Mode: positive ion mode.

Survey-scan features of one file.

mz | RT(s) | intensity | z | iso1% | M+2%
155.004 | 36 | 1.9e1 | - | - | -
142.966 | 36 | 1.4e1 | - | - | -
158.967 | 37 | 4.4e1 | - | - | -
158.008 | 38 | 8.1e0 | - | - | -
128.033 | 38 | 6.1e0 | - | - | -
102.093 | 38 | 2.0e1 | - | - | -
186.963 | 38 | 1.6e1 | - | - | -
146.165 | 41 | 2.1e1 | - | - | -
296.949 | 42 | 3.1e1 | - | - | -
100.028 | 42 | 4.8e1 | - | - | -
244.019 | 42 | 4.7e1 | - | - | -
269.956 | 42 | 4.4e1 | - | - | -
133.001 | 42 | 2.0e1 | - | - | -
297.944 | 42 | 1.9e1 | - | - | -
156.012 | 42 | 1.3e1 | - | - | -
256.946 | 43 | 4.5e1 | - | - | -
383.931 | 43 | 4.3e1 | - | - | -
525.910 | 43 | 3.4e1 | - | - | -
300.909 | 43 | 3.3e1 | - | - | -
327.899 | 43 | 3.1e1 | - | - | -
644.867 | 43 | 2.9e1 | - | - | -
171.070 | 43 | 2.4e1 | - | - | -
152.038 | 43 | 2.0e1 | - | - | -
329.898 | 43 | 1.9e1 | - | - | -
115.991 | 43 | 1.7e1 | - | - | -
110.543 | 43 | 1.0e1 | - | - | -
123.044 | 43 | 3.8e1 | - | - | -
263.937 | 43 | 3.6e1 | - | - | -
116.987 | 43 | 1.2e1 | - | - | -
135.000 | 43 | 6.1e0 | - | - | -
131.041 | 44 | 3.9e1 | - | - | -
149.958 | 44 | 3.8e1 | - | - | -
462.778 | 47 | 4.7e1 | - | - | -
1075.545 | 47 | 4.5e1 | - | - | -
1269.455 | 47 | 4.1e1 | - | - | -
1251.472 | 47 | 3.9e1 | - | - | -
1116.517 | 47 | 5.0e1 | - | - | -
1006.554 | 47 | 4.6e1 | - | - | -
1308.438 | 47 | 3.6e1 | - | - | -
1334.419 | 48 | 4.9e1 | - | - | -
1064.521 | 48 | 3.7e1 | - | - | -
766.666 | 48 | 3.5e1 | - | - | -
106.050 | 49 | 4.5e1 | - | - | -
158.921 | 50 | 3.8e1 | - | - | -
101.072 | 50 | 2.3e1 | - | - | -
118.090 | 52 | 4.1e1 | - | - | -
255.109 | 53 | 3.6e1 | - | - | -
106.050 | 55 | 3.3e1 | - | - | -
143.038 | 55 | 2.4e1 | - | - | -
666.185 | 56 | 3.7e1 | - | - | -
115.039 | 56 | 3.0e1 | - | - | -
128.045 | 57 | 4.4e1 | - | - | -
603.153 | 57 | 3.8e1 | - | - | -
136.061 | 57 | 3.7e1 | - | - | -
306.134 | 57 | 2.5e1 | - | - | -
1062.233 | 57 | 2.3e1 | - | - | -
1054.822 | 57 | 4.4e1 | - | - | -
884.251 | 57 | 3.7e1 | - | - | -
1227.364 | 57 | 3.5e1 | - | - | -
945.273 | 57 | 3.2e1 | - | - | -
1055.318 | 57 | 2.7e1 | - | - | -
1469.473 | 57 | 1.7e1 | - | - | -
697.215 | 57 | 1.4e1 | - | - | -
1080.284 | 58 | 4.3e1 | - | - | -
883.772 | 58 | 4.3e1 | 1 | 52 | -
1408.461 | 58 | 2.9e1 | - | - | -
146.093 | 58 | 2.6e1 | - | - | -
1081.270 | 58 | 2.4e1 | - | - | -
1396.428 | 58 | 2.0e1 | - | - | -
133.058 | 58 | 2.0e1 | - | - | -
542.138 | 58 | 4.2e1 | - | - | -
740.172 | 58 | 3.2e1 | - | - | -
525.663 | 58 | 2.4e1 | - | - | -
354.105 | 58 | 2.1e1 | - | - | -
775.143 | 59 | 2.5e1 | - | - | -
1178.246 | 59 | 2.1e1 | - | - | -
149.062 | 59 | 1.5e1 | - | - | -
265.020 | 59 | 2.9e1 | - | - | -
777.133 | 59 | 2.3e1 | - | - | -
1201.252 | 60 | 2.1e1 | - | - | -
1139.214 | 60 | 1.4e1 | - | - | -
370.079 | 60 | 3.0e1 | - | - | -
157.015 | 60 | 2.9e1 | - | - | -
860.117 | 60 | 1.1e1 | - | - | -
526.178 | 60 | 1.1e1 | - | - | -
531.065 | 61 | 3.1e1 | - | - | -
106.053 | 61 | 2.2e1 | - | - | -
547.156 | 61 | 9.9e0 | - | - | -
120.065 | 61 | 9.1e0 | - | - | -
781.161 | 61 | 7.1e0 | - | - | -
366.111 | 62 | 4.9e1 | - | - | -
147.078 | 62 | 4.0e1 | - | - | -
440.029 | 62 | 1.4e1 | - | - | -
133.062 | 62 | 1.0e1 | - | - | -
161.049 | 63 | 6.1e0 | - | - | -
129.018 | 64 | 1.8e1 | - | - | -
105.113 | 64 | 8.1e0 | - | - | -
143.959 | 64 | 7.3e0 | - | - | -
157.018 | 65 | 3.4e1 | - | - | -
113.963 | 65 | 1.6e1 | - | - | -
106.058 | 65 | 9.1e0 | - | - | -
348.068 | 66 | 3.3e1 | - | - | -
206.971 | 66 | 9.3e0 | - | - | -
205.953 | 66 | 2.5e1 | - | - | -
229.977 | 66 | 1.6e1 | - | - | -
101.023 | 66 | 1.2e1 | - | - | -
321.968 | 67 | 2.4e1 | - | - | -
363.010 | 67 | 2.2e1 | - | - | -
157.014 | 67 | 3.5e1 | - | - | -
139.043 | 67 | 2.7e1 | - | - | -
189.039 | 67 | 2.5e1 | - | - | -
333.972 | 67 | 1.6e1 | - | - | -
739.157 | 67 | 1.2e1 | - | - | -
161.091 | 67 | 7.8e0 | - | - | -
261.052 | 68 | 3.0e1 | - | - | -
348.078 | 68 | 2.7e1 | - | - | -
105.109 | 68 | 8.1e0 | - | - | -
123.059 | 69 | 7.1e0 | - | - | -
325.040 | 70 | 4.2e1 | - | - | -
189.047 | 70 | 2.2e1 | - | - | -
133.055 | 70 | 9.5e0 | - | - | -
154.999 | 70 | 9.6e0 | - | - | -
114.966 | 70 | 7.2e0 | - | - | -
133.048 | 70 | 6.1e0 | - | - | -
115.037 | 71 | 1.9e1 | - | - | -
476.157 | 71 | 9.1e0 | - | - | -
396.037 | 72 | 3.7e1 | - | - | -
106.050 | 72 | 8.1e0 | - | - | -
497.002 | 73 | 6.1e0 | - | - | -
116.071 | 74 | 8.1e0 | - | - | -
158.963 | 74 | 2.1e1 | - | - | -
259.965 | 75 | 1.9e1 | - | - | -
158.014 | 75 | 6.1e0 | - | - | -
129.020 | 75 | 1.4e1 | - | - | -
152.063 | 76 | 2.8e1 | - | - | -
136.067 | 76 | 2.4e1 | - | - | -
643.169 | 76 | 6.1e0 | - | - | -
460.200 | 76 | 2.6e1 | - | - | -
163.060 | 77 | 7.4e0 | - | - | -
102.092 | 78 | 1.9e1 | - | - | -
441.034 | 78 | 6.1e0 | - | - | -
136.063 | 78 | 3.5e1 | - | - | -
261.063 | 79 | 3.4e1 | - | - | -
189.039 | 79 | 3.2e1 | - | - | -
124.039 | 79 | 1.7e1 | - | - | -
109.031 | 79 | 7.1e0 | - | - | -
145.054 | 81 | 1.0e1 | - | - | -
158.966 | 81 | 3.0e1 | - | - | -
113.023 | 81 | 3.0e1 | - | - | -
303.966 | 82 | 1.4e1 | - | - | -
129.024 | 82 | 1.4e1 | - | - | -
317.973 | 82 | 1.0e1 | - | - | -
123.011 | 82 | 8.2e0 | - | - | -
227.018 | 82 | 3.0e1 | - | - | -
495.018 | 82 | 1.2e1 | - | - | -
382.098 | 82 | 8.1e0 | - | - | -
381.083 | 83 | 4.4e1 | - | - | -
102.094 | 83 | 1.8e1 | - | - | -
307.037 | 83 | 1.7e1 | - | - | -
465.986 | 83 | 1.7e1 | - | - | -
276.003 | 83 | 1.5e1 | - | - | -
130.965 | 83 | 9.1e0 | - | - | -
406.977 | 83 | 7.1e0 | - | - | -
157.018 | 83 | 2.7e1 | - | - | -
115.042 | 83 | 1.4e1 | - | - | -
127.038 | 84 | 1.7e1 | - | - | -
128.956 | 84 | 1.4e1 | - | - | -
175.026 | 85 | 1.0e1 | - | - | -
104.056 | 85 | 4.3e1 | - | - | -
148.063 | 87 | 1.7e1 | - | - | -
413.097 | 87 | 1.1e1 | - | - | -
301.977 | 87 | 8.4e0 | - | - | -
404.983 | 87 | 8.1e0 | - | - | -
347.956 | 88 | 1.5e1 | - | - | -
257.948 | 88 | 1.5e1 | - | - | -
187.025 | 88 | 3.0e1 | - | - | -
123.011 | 88 | 2.1e1 | - | - | -
102.088 | 88 | 1.2e1 | - | - | -
265.089 | 88 | 1.1e1 | - | - | -
440.980 | 89 | 2.5e1 | - | - | -
111.012 | 90 | 3.1e1 | - | - | -
643.180 | 90 | 2.5e1 | - | - | -
147.033 | 90 | 2.3e1 | - | - | -
114.075 | 90 | 5.9e0 | - | - | -
348.080 | 90 | 4.6e1 | - | - | -
589.083 | 90 | 7.1e0 | - | - | -
263.961 | 91 | 1.8e1 | - | - | -
175.113 | 91 | 1.4e1 | - | - | -
139.973 | 91 | 7.3e0 | - | - | -
113.966 | 92 | 3.3e1 | - | - | -
227.022 | 92 | 8.1e0 | - | - | -
256.133 | 93 | 3.1e1 | - | - | -
158.965 | 93 | 2.6e1 | - | - | -
128.955 | 93 | 1.7e1 | - | - | -
130.966 | 93 | 1.5e1 | - | - | -
148.068 | 93 | 1.3e1 | - | - | -
143.964 | 93 | 1.2e1 | - | - | -
396.032 | 93 | 9.1e0 | - | - | -
170.085 | 94 | 2.1e1 | - | - | -
142.970 | 94 | 7.0e0 | - | - | -
